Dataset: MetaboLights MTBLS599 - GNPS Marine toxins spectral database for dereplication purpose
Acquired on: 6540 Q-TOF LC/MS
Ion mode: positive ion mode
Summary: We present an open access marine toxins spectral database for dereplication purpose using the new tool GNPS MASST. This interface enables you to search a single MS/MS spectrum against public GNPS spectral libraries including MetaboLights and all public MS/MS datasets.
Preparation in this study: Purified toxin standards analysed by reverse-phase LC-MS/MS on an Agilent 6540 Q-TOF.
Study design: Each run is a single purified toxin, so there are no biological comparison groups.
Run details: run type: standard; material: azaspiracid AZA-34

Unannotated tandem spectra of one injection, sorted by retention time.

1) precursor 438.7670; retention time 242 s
m/z 62.9287[100], 64.9270[33], 65.0375[14], 67.0535[37], 68.0492[11], 69.0694[16], 70.0648[58], 71.0484[24], 71.0851[13], 73.0279[20], 77.0379[37], 79.0536[28], 81.0687[21], 83.0505[10], 87.0433[26], 88.0753[24], 89.0590[59], 90.9766[15], 91.0534[40], 93.0697[20], 95.0842[23], 101.0599[9], 105.0696[13], 107.0488[10], 107.0844[9], 109.1005[13], 123.0819[12], 190.9109[11].

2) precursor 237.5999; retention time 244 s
m/z 62.9231[74], 64.9212[36], 65.0323[15], 67.0477[31], 69.0637[24], 70.0586[100], 71.0428[19], 71.0795[13], 73.0206[15], 77.0315[40], 79.0471[30], 80.0472[10], 81.0619[19], 83.0775[11], 87.0363[20], 88.0673[33], 89.0508[52], 90.9682[10], 91.0460[24], 93.0612[13], 95.0764[10], 105.0596[12], 109.0555[9], 115.0436[8], 123.0690[11], 129.0433[10], 133.0739[15], 139.9029[8].

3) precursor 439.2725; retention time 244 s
m/z 62.9284[70], 64.9266[30], 65.0375[15], 67.0541[24], 68.0483[9], 69.0694[17], 70.0646[100], 71.0483[10], 71.0852[7], 73.0278[13], 73.0635[9], 77.0381[23], 79.0539[22], 80.0505[9], 81.0687[15], 87.0436[20], 88.0750[29], 89.0596[35], 90.9754[9], 91.0540[20], 93.0687[10], 95.0854[15], 97.0643[7], 99.0422[7], 101.0595[7], 105.0680[8], 123.0797[9], 133.0845[12].

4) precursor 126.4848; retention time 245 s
m/z 62.0601[7], 62.9284[49], 64.9269[26], 65.0378[8], 67.0535[16], 69.0697[12], 70.0645[100], 71.0490[15], 71.0667[6], 71.0850[12], 73.0278[12], 73.0637[8], 77.0384[26], 79.0544[14], 80.0531[11], 81.0694[13], 83.0840[7], 87.0437[13], 88.0748[24], 89.0589[33], 90.9759[7], 91.0536[14], 93.0686[9], 94.0635[8], 95.0842[11], 105.0691[6], 106.0848[6], 123.0801[8].

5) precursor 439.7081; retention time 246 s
m/z 62.9286[50], 64.9266[27], 65.0378[9], 67.0535[27], 68.0501[9], 69.0688[13], 70.0649[100], 71.0480[15], 71.0675[6], 71.0847[11], 73.0280[14], 73.0644[7], 77.0380[27], 79.0539[19], 81.0690[23], 83.0501[7], 87.0434[17], 88.0752[28], 89.0588[33], 90.9751[9], 91.0535[13], 93.0693[10], 95.0844[9], 97.0638[7], 107.0831[9], 109.1015[7], 123.0803[8], 133.0848[10].

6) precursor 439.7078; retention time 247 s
m/z 62.9285[70], 64.9263[36], 65.0380[10], 67.0536[36], 69.0329[8], 69.0694[33], 70.0645[100], 71.0487[22], 71.0672[9], 71.0842[15], 73.0278[21], 77.0379[40], 79.0533[26], 81.0689[20], 83.0850[12], 87.0435[23], 88.0753[28], 89.0592[55], 90.9746[11], 91.0536[22], 93.0689[16], 95.0849[17], 97.0646[12], 105.0695[12], 107.0811[10], 109.1006[9], 119.0839[9], 133.0841[18].

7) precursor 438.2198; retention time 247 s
m/z 62.9221[63], 64.9202[40], 65.0313[8], 67.0468[21], 68.0422[9], 69.0621[26], 70.0576[100], 71.0415[19], 71.0780[13], 73.0211[14], 77.0302[30], 79.0461[30], 80.0448[13], 81.0607[24], 83.0764[11], 87.0346[17], 88.0664[24], 89.0503[45], 90.9670[11], 91.0449[20], 93.0598[21], 95.0748[17], 99.0322[10], 105.0583[15], 107.0744[9], 123.0672[12], 133.0711[10], 198.1640[9].

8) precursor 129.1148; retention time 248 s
m/z 62.9285[54], 64.9260[23], 65.0385[11], 67.0537[24], 68.0500[8], 69.0344[6], 69.0699[32], 70.0646[100], 71.0482[14], 71.0681[7], 71.0848[18], 73.0277[15], 73.0647[6], 77.0377[30], 79.0531[22], 81.0688[19], 83.0847[16], 87.0434[16], 88.0752[34], 89.0590[38], 91.0537[21], 93.0685[16], 95.0856[24], 97.0643[6], 105.0688[7], 107.0846[13], 109.0991[7], 123.0791[7].

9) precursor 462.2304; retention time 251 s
m/z 62.9224[79], 64.9203[37], 65.0317[20], 67.0472[37], 69.0628[26], 70.0582[100], 71.0417[28], 71.0786[15], 73.0212[26], 77.0310[47], 79.0458[33], 80.0457[13], 81.0613[18], 83.0775[13], 87.0351[29], 88.0662[44], 89.0508[51], 90.9669[14], 91.0447[24], 93.0598[10], 95.0760[22], 97.0549[10], 105.0587[14], 106.0543[10], 107.0742[11], 123.0673[14], 133.0729[14], 198.1655[10].

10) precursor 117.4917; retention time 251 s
m/z 62.9283[78], 64.9263[28], 65.0381[17], 67.0532[32], 68.0483[10], 69.0322[9], 69.0698[28], 70.0643[100], 71.0484[31], 71.0847[14], 72.0808[9], 73.0285[24], 73.0642[10], 77.0380[43], 79.0538[23], 80.0519[12], 81.0699[26], 83.0850[16], 87.0433[25], 88.0750[28], 89.0592[69], 90.9761[10], 91.0536[25], 93.0695[16], 95.0852[17], 105.0688[12], 106.0658[10], 107.0845[12].

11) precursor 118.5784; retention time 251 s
m/z 62.9283[100], 64.9266[46], 65.0384[13], 67.0539[39], 69.0692[22], 70.0648[98], 71.0486[20], 71.0850[18], 73.0280[29], 73.0642[10], 77.0380[39], 79.0537[19], 80.0507[13], 81.0686[25], 83.0851[12], 87.0425[26], 88.0750[39], 89.0588[49], 91.0539[35], 93.0690[20], 95.0845[21], 97.0634[11], 99.0422[10], 101.0583[11], 105.0677[14], 107.0845[12], 109.1005[12], 115.0536[10].

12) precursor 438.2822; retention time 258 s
m/z 62.9284[100], 64.9265[31], 67.0536[30], 69.0694[28], 70.0645[37], 71.0490[25], 71.0855[16], 73.0273[24], 73.0637[11], 77.0375[46], 79.0534[24], 80.0524[12], 81.0687[18], 87.0431[31], 88.0751[19], 89.0590[76], 90.9760[13], 91.0537[31], 93.0685[24], 94.0659[13], 95.0842[21], 105.0694[17], 107.0849[18], 109.0997[14], 119.0839[10], 121.1002[14], 133.0874[18], 135.1152[20].

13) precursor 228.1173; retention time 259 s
m/z 62.9287[83], 64.9266[43], 65.0375[14], 67.0534[37], 69.0695[29], 70.0647[37], 71.0486[18], 71.0845[18], 73.0279[25], 77.0382[46], 79.0536[31], 80.0535[17], 81.0693[22], 83.0841[11], 87.0447[29], 88.0746[13], 89.0588[100], 90.9760[14], 91.0531[32], 93.0684[29], 95.0845[21], 102.0658[11], 105.0691[20], 107.0852[18], 121.0994[11], 123.0802[14], 133.0853[28], 135.1151[25].

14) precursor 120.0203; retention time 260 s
m/z 62.9283[85], 64.9266[36], 65.0384[10], 67.0534[44], 69.0332[9], 69.0697[28], 70.0643[38], 71.0484[17], 71.0842[13], 73.0277[32], 73.0641[12], 77.0382[35], 79.0539[25], 80.0515[10], 81.0687[23], 83.0849[13], 87.0433[33], 88.0748[12], 89.0593[100], 90.9741[11], 91.0539[28], 93.0692[18], 95.0844[26], 97.0642[12], 99.0435[8], 105.0688[12], 107.0849[18], 109.0998[10].

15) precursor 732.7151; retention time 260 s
m/z 62.9285[100], 64.9266[43], 65.0375[18], 67.0535[31], 69.0694[24], 70.0646[39], 71.0487[22], 71.0850[18], 73.0280[29], 77.0386[46], 79.0541[24], 80.0529[15], 81.0689[24], 87.0434[26], 88.0752[12], 89.0592[79], 90.9757[12], 91.0533[23], 93.0688[18], 95.0854[21], 97.0641[14], 105.0681[19], 107.0840[19], 117.0660[11], 121.1008[14], 123.0796[12], 133.0857[28], 135.1151[21].

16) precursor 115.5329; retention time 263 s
m/z 62.9285[100], 64.9268[36], 65.0382[20], 67.0537[39], 68.0495[8], 69.0324[13], 69.0694[26], 70.0650[37], 71.0490[23], 71.0852[10], 73.0277[24], 73.0643[14], 77.0380[55], 79.0532[16], 80.0528[14], 81.0693[22], 83.0845[20], 87.0429[28], 89.0590[81], 90.9755[15], 91.0534[25], 93.0686[18], 95.0853[24], 97.0639[13], 105.0685[14], 107.0855[13], 109.0652[8], 109.1000[13].

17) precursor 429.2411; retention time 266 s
m/z 62.9230[100], 64.9210[39], 65.0324[9], 67.0478[37], 69.0634[17], 70.0589[35], 71.0425[18], 71.0792[13], 73.0216[24], 73.0572[9], 77.0317[45], 79.0469[26], 80.0460[15], 81.0630[20], 87.0357[29], 88.0675[13], 89.0515[77], 90.9675[12], 91.0459[27], 93.0602[19], 95.0763[16], 97.0566[8], 99.0355[9], 105.0598[11], 107.0754[9], 115.0415[9], 133.0746[20], 159.0509[8].

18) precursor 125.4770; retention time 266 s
m/z 62.9286[100], 64.9265[39], 65.0381[11], 67.0537[29], 69.0689[21], 70.0651[36], 71.0488[23], 71.0855[17], 73.0278[32], 73.0639[13], 77.0382[45], 79.0533[23], 80.0520[12], 81.0702[25], 83.0853[8], 87.0431[31], 88.0749[16], 89.0588[74], 90.9759[11], 91.0528[28], 93.0684[16], 94.0652[9], 95.0846[25], 102.0657[10], 105.0695[10], 107.0839[13], 121.0992[9], 123.0790[18].

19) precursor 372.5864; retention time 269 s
m/z 62.9230[95], 64.9207[39], 65.0324[18], 67.0474[46], 69.0273[11], 69.0628[13], 70.0581[29], 71.0423[20], 71.0786[14], 73.0215[32], 73.0573[11], 77.0312[46], 79.0466[38], 80.0453[20], 81.0621[29], 87.0355[36], 88.0668[13], 89.0515[100], 90.9671[19], 91.0456[26], 93.0609[22], 95.0765[18], 101.0502[15], 102.0567[12], 107.0740[11], 109.0555[13], 123.0684[17], 133.0733[25].

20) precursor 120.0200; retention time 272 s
m/z 62.9284[100], 64.9267[37], 65.0376[17], 67.0536[43], 69.0690[29], 70.0645[37], 71.0489[14], 71.0847[17], 73.0276[18], 73.0642[9], 77.0383[38], 79.0537[26], 80.0531[12], 81.0689[20], 83.0484[10], 83.0852[11], 85.0646[10], 87.0437[28], 88.0750[10], 89.0591[83], 90.9761[18], 91.0539[36], 93.0691[16], 95.0846[15], 99.0433[9], 105.0693[14], 109.1010[13], 115.0531[10].

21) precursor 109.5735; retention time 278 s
m/z 62.9286[77], 64.9260[34], 65.0370[14], 67.0538[46], 69.0693[25], 70.0647[43], 71.0484[27], 71.0848[27], 72.0809[11], 73.0274[21], 77.0380[36], 79.0538[19], 80.0529[15], 81.0691[27], 83.0490[10], 83.0852[11], 85.1003[11], 87.0432[31], 88.0750[22], 89.0595[100], 91.0538[34], 93.0694[18], 95.0848[16], 97.0636[11], 99.0440[9], 105.0693[11], 106.0657[8], 107.0848[11].

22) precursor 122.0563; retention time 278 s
m/z 62.9284[72], 64.9264[35], 65.0378[12], 67.0539[33], 69.0697[23], 70.0651[42], 71.0486[21], 71.0848[37], 73.0276[22], 73.0636[13], 77.0384[34], 79.0531[23], 80.0533[10], 81.0688[22], 83.0849[12], 85.1004[13], 87.0431[30], 88.0751[14], 89.0593[100], 90.9752[10], 91.0530[29], 93.0689[17], 95.0849[17], 99.0426[10], 102.0642[11], 105.0695[10], 107.0842[9], 109.1008[10].

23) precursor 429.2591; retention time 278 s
m/z 62.9285[63], 64.9268[30], 65.0376[16], 67.0536[30], 69.0690[22], 70.0649[31], 71.0487[23], 71.0852[41], 73.0279[18], 73.0636[13], 77.0376[36], 79.0536[24], 81.0685[19], 83.0847[10], 85.0998[12], 87.0438[22], 88.0743[11], 89.0590[100], 90.9753[10], 91.0536[18], 93.0683[10], 95.0852[19], 97.0641[12], 105.0685[10], 107.0839[15], 119.0839[9], 123.0797[10], 133.0843[16].

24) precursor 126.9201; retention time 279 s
m/z 62.9285[51], 64.9267[23], 65.0381[10], 67.0534[21], 69.0693[24], 70.0649[25], 71.0491[13], 71.0849[45], 73.0281[21], 73.0642[14], 77.0379[28], 79.0535[19], 80.0530[14], 81.0690[16], 83.0483[8], 83.0848[11], 85.1005[16], 87.0435[20], 88.0751[11], 89.0590[100], 90.9754[7], 91.0531[17], 93.0681[12], 95.0841[14], 105.0689[6], 107.0846[7], 115.0524[6], 123.0799[8].

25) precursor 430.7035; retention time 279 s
m/z 62.9283[43], 64.9264[17], 65.0370[9], 67.0533[18], 69.0692[17], 70.0643[22], 71.0484[12], 71.0851[50], 73.0280[12], 73.0645[11], 77.0383[25], 79.0530[13], 80.0535[7], 81.0688[12], 83.0846[8], 85.1003[17], 87.0435[26], 88.0755[8], 89.0592[100], 90.9746[7], 91.0536[16], 93.0697[9], 95.0844[12], 97.0637[6], 105.0679[10], 107.0845[11], 123.0798[8], 133.0850[17].

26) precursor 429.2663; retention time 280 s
m/z 62.9283[29], 64.9268[11], 65.0380[7], 67.0540[11], 69.0332[5], 69.0694[15], 70.0647[13], 71.0490[7], 71.0850[49], 73.0277[9], 73.0643[10], 77.0380[13], 79.0546[8], 81.0687[10], 83.0839[7], 85.1007[20], 87.0441[13], 88.0751[8], 89.0591[100], 90.0625[5], 90.9765[6], 91.0533[12], 93.0685[6], 95.0848[6], 97.0645[5], 107.0848[5], 119.0844[6], 133.0850[15].

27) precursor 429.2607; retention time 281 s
m/z 62.9285[30], 64.9265[15], 65.0382[7], 67.0540[16], 69.0696[16], 70.0651[17], 71.0483[10], 71.0853[37], 73.0271[14], 73.0647[12], 77.0382[16], 79.0533[13], 80.0545[8], 81.0695[14], 83.0848[7], 85.1005[19], 87.0435[16], 88.0748[6], 89.0591[100], 91.0532[11], 93.0688[6], 95.0842[8], 101.0596[6], 105.0684[7], 107.0838[6], 113.0590[5], 117.0889[5], 133.0850[20].

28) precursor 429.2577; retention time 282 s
m/z 62.9285[50], 64.9268[23], 65.0382[9], 67.0537[29], 69.0691[19], 70.0645[22], 71.0485[13], 71.0848[33], 73.0276[15], 73.0641[13], 77.0382[28], 79.0537[14], 80.0527[9], 81.0690[18], 83.0477[7], 83.0841[8], 85.1001[15], 87.0430[20], 88.0742[10], 89.0591[100], 91.0535[16], 93.0687[12], 95.0845[12], 102.0666[8], 105.0693[8], 123.0801[8], 133.0853[18], 190.9106[7].

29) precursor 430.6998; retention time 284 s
m/z 62.9284[72], 64.9264[33], 65.0373[15], 67.0538[32], 69.0695[28], 70.0647[29], 71.0480[28], 71.0848[28], 73.0278[21], 73.0638[13], 77.0382[44], 79.0529[19], 80.0520[13], 80.9722[12], 81.0690[34], 83.0853[15], 87.0432[31], 88.0745[19], 89.0591[100], 90.9755[11], 91.0536[31], 93.0689[22], 95.0844[27], 98.9837[14], 105.0688[13], 106.0648[11], 107.0843[19], 133.0860[24].

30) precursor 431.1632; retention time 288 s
m/z 62.9224[64], 62.9560[13], 64.9210[28], 65.0314[12], 67.0472[43], 69.0631[20], 70.0580[100], 71.0421[17], 71.0779[28], 73.0208[24], 77.0302[37], 79.0455[24], 80.0441[12], 80.9651[25], 81.0612[24], 87.0347[18], 88.0660[39], 89.0506[85], 91.0448[26], 93.0598[21], 95.0750[19], 97.0559[10], 98.9738[34], 99.0336[9], 102.0565[9], 105.0590[11], 107.0741[15], 133.0725[21].

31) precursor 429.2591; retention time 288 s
m/z 60.0432[10], 62.9282[59], 64.9266[22], 65.0379[16], 67.0535[35], 69.0694[16], 70.0646[100], 71.0485[25], 71.0845[32], 73.0276[22], 73.0643[16], 77.0379[34], 79.0532[26], 80.9728[18], 81.0697[21], 83.0483[11], 83.0850[11], 87.0434[25], 88.0753[45], 89.0588[68], 91.0534[30], 93.0686[22], 95.0836[13], 98.9833[29], 107.0846[13], 123.0797[11], 133.0847[19], 133.0959[11].

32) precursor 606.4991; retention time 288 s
m/z 62.9282[71], 64.9268[31], 65.0379[18], 67.0535[33], 69.0696[27], 70.0645[100], 71.0488[21], 71.0851[22], 73.0277[26], 73.0641[12], 77.0382[49], 79.0536[24], 80.0534[15], 80.9732[19], 81.0691[21], 83.0847[13], 84.9593[9], 87.0431[27], 88.0745[40], 89.0586[79], 91.0533[29], 93.0690[18], 95.0847[22], 98.9833[18], 107.0838[11], 115.0527[12], 121.0991[10], 133.0849[17].

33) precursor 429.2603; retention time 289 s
m/z 60.0450[10], 62.9283[69], 64.9261[26], 65.0379[12], 67.0531[31], 69.0696[17], 70.0645[100], 71.0489[16], 71.0849[28], 73.0279[41], 73.0643[16], 77.0376[38], 79.0532[19], 80.9727[22], 81.0693[17], 83.0855[10], 85.1003[13], 87.0436[35], 88.0746[51], 89.0587[70], 91.0532[28], 93.0691[17], 95.0845[15], 98.9832[24], 105.0689[10], 107.0845[16], 109.0994[11], 133.0845[17].

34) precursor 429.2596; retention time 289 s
m/z 62.9284[61], 64.9263[31], 65.0383[13], 67.0538[40], 69.0691[26], 70.0647[100], 71.0494[18], 71.0680[10], 71.0849[31], 73.0276[32], 77.0380[36], 79.0536[27], 80.0518[10], 80.9720[15], 81.0688[31], 87.0437[28], 88.0748[59], 89.0591[73], 90.9759[12], 91.0534[37], 93.0693[12], 94.0640[10], 95.0846[19], 97.0653[10], 98.9831[25], 105.0682[9], 123.0796[12], 133.0851[17].

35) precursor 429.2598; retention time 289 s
m/z 60.0447[11], 62.9283[73], 64.9266[22], 65.0381[14], 67.0534[23], 69.0331[8], 69.0690[24], 70.0647[100], 71.0485[21], 71.0850[32], 73.0277[39], 73.0633[9], 77.0380[29], 79.0537[27], 80.9736[17], 81.0685[33], 85.1005[9], 87.0431[19], 88.0750[45], 89.0590[66], 91.0536[25], 93.0683[14], 95.0850[18], 98.9836[25], 99.0441[9], 105.0694[11], 107.0849[11], 133.0863[19].

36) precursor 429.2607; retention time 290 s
m/z 60.0446[11], 62.9283[58], 64.9272[30], 65.0381[14], 67.0534[37], 69.0694[22], 70.0647[100], 71.0486[17], 71.0847[33], 73.0278[35], 77.0372[33], 79.0543[23], 80.9730[19], 81.0697[24], 87.0436[30], 88.0750[54], 89.0590[70], 91.0539[28], 93.0695[24], 95.0848[16], 97.0640[14], 98.9834[30], 105.0683[13], 106.0847[11], 107.0840[18], 109.0996[13], 123.0790[16], 133.0845[21].

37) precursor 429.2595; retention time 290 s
m/z 62.9286[72], 64.9266[29], 65.0382[16], 67.0536[36], 69.0697[21], 70.0647[100], 71.0487[23], 71.0853[32], 73.0280[44], 73.0645[13], 77.0382[33], 79.0541[21], 80.9737[23], 81.0698[30], 83.0846[17], 87.0432[30], 88.0748[47], 89.0589[74], 91.0546[31], 93.0686[18], 95.0850[19], 97.0632[9], 98.9828[26], 105.0681[16], 106.0859[12], 121.0986[10], 123.0798[9], 133.0852[25].

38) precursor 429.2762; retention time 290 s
m/z 62.9284[72], 64.9265[34], 65.0380[10], 67.0539[32], 69.0691[23], 70.0645[100], 71.0485[21], 71.0846[24], 73.0281[37], 77.0377[38], 79.0539[35], 80.0535[11], 80.9457[9], 80.9731[24], 81.0688[23], 83.0844[11], 87.0433[30], 88.0745[39], 89.0588[73], 91.0532[36], 93.0686[17], 95.0846[21], 98.9830[35], 101.0591[9], 105.0682[12], 123.0794[13], 133.0859[17], 134.0942[10].

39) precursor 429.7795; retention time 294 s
m/z 62.9285[39], 64.9266[16], 65.0372[12], 67.0537[21], 69.0699[14], 70.0649[34], 71.0483[13], 71.0848[10], 73.0274[16], 73.0636[9], 77.0378[29], 79.0535[16], 80.0527[9], 81.0694[15], 83.0847[7], 87.0439[11], 88.0743[8], 89.0593[55], 91.0536[100], 93.0690[11], 95.0851[11], 105.0695[9], 107.0484[8], 107.0835[10], 109.1003[7], 113.0582[8], 119.0844[6], 133.0853[12].

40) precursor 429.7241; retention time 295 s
m/z 62.9226[15], 64.9204[6], 65.0321[9], 67.0475[6], 69.0625[6], 70.0582[10], 73.0206[5], 77.0306[14], 79.0463[5], 87.0353[5], 88.0666[4], 89.0505[14], 91.0452[100], 92.0477[8], 93.0599[4], 95.0765[5], 107.0388[4].

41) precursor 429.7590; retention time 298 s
m/z 62.9283[10], 65.0377[5], 67.0539[6], 69.0693[4], 70.0645[31], 71.0852[5], 73.0276[5], 77.0382[12], 79.0537[5], 81.0688[6], 87.0436[5], 88.0748[11], 89.0592[11], 91.0536[100], 92.0568[6].

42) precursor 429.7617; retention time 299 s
m/z 60.0440[6], 62.9284[24], 63.0223[6], 64.9268[8], 65.0377[11], 67.0536[11], 69.0697[13], 70.0647[67], 71.0482[6], 71.0848[19], 73.0275[12], 77.0379[30], 79.0534[13], 81.0690[9], 83.0847[6], 87.0433[13], 88.0747[21], 89.0589[31], 91.0537[100], 92.0571[8], 93.0689[9], 95.0845[8], 105.0692[9], 107.0479[6], 109.0995[5], 115.0522[5], 133.0837[6], 135.0434[11].

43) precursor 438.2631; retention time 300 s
m/z 60.0443[12], 62.9287[54], 63.0226[18], 64.9267[25], 65.0382[14], 67.0534[43], 69.0695[30], 70.0644[100], 71.0485[22], 71.0848[22], 73.0283[23], 73.0643[12], 77.0382[70], 79.0535[20], 81.0692[23], 87.0434[34], 88.0749[40], 89.0585[65], 90.9754[10], 91.0539[74], 93.0674[16], 95.0843[20], 105.0699[13], 107.0480[12], 109.1007[12], 133.0853[18], 135.0425[30], 161.0936[11].

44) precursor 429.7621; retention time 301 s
m/z 62.9286[50], 64.9271[24], 65.0382[16], 67.0534[44], 69.0695[37], 70.0647[100], 71.0482[26], 71.0845[26], 73.0282[29], 73.0643[15], 77.0379[66], 79.0536[34], 81.0694[20], 87.0432[21], 88.0749[35], 89.0593[90], 91.0535[82], 93.0683[15], 95.0852[14], 101.0589[12], 105.0685[23], 107.0492[18], 107.0844[16], 109.0672[12], 109.0996[14], 123.0800[13], 133.0855[15], 135.0425[20].

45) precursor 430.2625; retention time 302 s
m/z 62.9286[52], 64.9261[30], 65.0379[18], 67.0532[37], 68.0496[13], 69.0691[22], 70.0646[79], 71.0486[19], 71.0848[30], 73.0281[30], 77.0378[53], 79.0535[28], 81.0696[29], 83.0851[12], 87.0431[34], 88.0750[38], 89.0592[100], 90.9765[11], 91.0538[52], 93.0686[19], 95.0843[22], 97.0639[14], 105.0687[24], 107.0481[20], 107.0838[17], 123.0798[13], 133.0849[22], 135.0428[13].

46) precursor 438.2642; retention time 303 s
m/z 62.9284[73], 64.9267[28], 65.0386[17], 67.0535[44], 69.0691[40], 70.0648[68], 71.0481[25], 71.0851[31], 72.0802[13], 73.0277[33], 73.0643[17], 77.0383[61], 79.0541[36], 80.0532[11], 81.0690[24], 83.0857[15], 85.1005[21], 87.0437[39], 88.0745[36], 89.0590[100], 91.0532[52], 93.0689[18], 95.0850[20], 105.0685[19], 109.0990[16], 121.0992[16], 123.0797[12], 133.0851[25].

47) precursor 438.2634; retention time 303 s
m/z 62.9283[62], 64.9267[28], 65.0383[13], 67.0534[50], 69.0690[32], 70.0645[44], 71.0488[23], 71.0848[30], 73.0279[28], 73.0640[13], 77.0383[46], 79.0535[41], 81.0685[26], 83.0485[10], 83.0856[14], 87.0437[37], 88.0760[19], 89.0586[100], 90.9762[12], 91.0534[48], 93.0695[31], 95.0847[28], 105.0692[12], 107.0844[11], 109.0996[11], 123.0789[12], 133.0853[33], 168.1366[10].

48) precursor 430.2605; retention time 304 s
m/z 62.9285[47], 64.9260[19], 65.0381[13], 67.0535[27], 69.0695[28], 70.0644[41], 71.0483[19], 71.0853[31], 73.0276[16], 73.0640[12], 77.0379[45], 79.0537[25], 81.0688[25], 83.0855[12], 85.1010[12], 87.0436[24], 88.0750[22], 89.0591[100], 90.9763[12], 91.0533[37], 93.0685[20], 95.0844[24], 105.0685[12], 109.1007[13], 123.0786[11], 131.0829[9], 133.0855[25], 135.0440[10].

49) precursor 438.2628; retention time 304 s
m/z 62.9286[47], 64.9264[16], 65.0382[13], 67.0536[34], 69.0697[18], 70.0648[46], 71.0482[15], 71.0852[25], 73.0281[24], 73.0648[13], 77.0381[38], 79.0542[18], 80.0513[11], 81.0690[26], 83.0844[11], 85.1007[16], 87.0430[30], 88.0751[14], 89.0591[100], 90.9755[12], 91.0539[41], 93.0691[16], 95.0849[18], 105.0691[12], 106.0657[11], 107.0849[14], 123.0793[9], 133.0854[22].

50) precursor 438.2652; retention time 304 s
m/z 62.9284[34], 64.9267[22], 65.0381[10], 67.0535[27], 69.0696[22], 70.0647[37], 71.0490[24], 71.0848[37], 72.0816[11], 73.0273[20], 73.0645[12], 77.0382[45], 79.0536[22], 80.0512[11], 81.0688[19], 85.1002[16], 87.0434[26], 88.0753[18], 89.0591[100], 91.0538[33], 93.0681[17], 95.0839[20], 107.0492[9], 107.0840[12], 119.0852[8], 123.0796[8], 133.0869[22], 168.1366[12].

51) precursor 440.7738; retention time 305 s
m/z 62.9287[24], 64.9269[12], 65.0386[6], 67.0536[23], 69.0694[17], 70.0644[26], 71.0484[9], 71.0850[34], 73.0279[11], 73.0640[11], 77.0379[21], 79.0539[12], 81.0687[12], 83.0852[10], 85.1001[18], 87.0434[19], 88.0749[10], 89.0590[100], 90.0626[6], 91.0529[16], 93.0686[7], 95.0851[10], 105.0693[7], 107.0843[6], 109.0992[7], 123.0794[6], 133.0857[20], 168.1373[7].
